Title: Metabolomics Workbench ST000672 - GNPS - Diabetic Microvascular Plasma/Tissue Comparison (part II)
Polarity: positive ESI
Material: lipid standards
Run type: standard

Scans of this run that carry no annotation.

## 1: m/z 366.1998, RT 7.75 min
strong (>30%): 88.1129 279.0928
medium (5-30%): 201.0463 366.2025
weak (<5%): 102.1317 279.2075 331.9557 349.2069 349.3073

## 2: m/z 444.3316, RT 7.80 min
strong (>30%): 185.1164 315.1783 427.3108 427.3794 444.3310
medium (5-30%): 89.0566 133.0859 165.0903 209.1113 277.2153

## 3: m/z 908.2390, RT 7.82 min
strong (>30%): 908.2384
medium (5-30%): 281.0525 341.0175 355.0695 371.1013 429.0891 445.1188
weak (<5%): 266.9995 297.0849 519.1387

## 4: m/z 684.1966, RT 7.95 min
strong (>30%): 684.2031
medium (5-30%): 341.0181 355.0723 429.0872
weak (<5%): 147.0641 207.0317 221.0854 266.9983 281.0515 400.9840

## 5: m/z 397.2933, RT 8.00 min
strong (>30%): 397.2949
medium (5-30%): 155.0310 173.0412 285.1660 338.9674
weak (<5%): 88.1135 102.1300 276.9404 276.9545 336.9694

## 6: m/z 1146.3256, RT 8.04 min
strong (>30%): 1146.3275
medium (5-30%): 355.0708 371.1016 429.0890 445.1209 1111.2843
weak (<5%): 281.0518 341.0183 503.1080 519.1393

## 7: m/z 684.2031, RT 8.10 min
strong (>30%): 684.2010
medium (5-30%): 341.0192 355.0709 429.0894
weak (<5%): 147.0663 207.0319 221.0850 267.0004 281.0506 400.9842

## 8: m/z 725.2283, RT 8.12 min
strong (>30%): 335.1308 413.2690 663.2617 665.4590 690.4965 725.2254
medium (5-30%): 59.0619 88.1150 645.1380 663.0781

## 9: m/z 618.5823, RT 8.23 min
strong (>30%): 88.1135 618.5818
medium (5-30%): 88.0790 228.2645
weak (<5%): 102.1299 102.1370

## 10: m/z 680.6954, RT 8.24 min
strong (>30%): 663.4526
medium (5-30%): 495.2659 551.3262 607.3908 680.7030
weak (<5%): 439.2032

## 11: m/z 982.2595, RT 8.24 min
strong (>30%): 982.2567
medium (5-30%): 355.0682 371.1021 429.0890 445.1207
weak (<5%): 267.0006 281.0512 297.0844 341.0181 519.1388

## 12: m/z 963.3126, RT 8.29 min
strong (>30%): 963.3184
weak (<5%): 59.0621 503.1060 865.6037 868.2298 902.9822 903.4260 903.4580 903.7385 927.5977
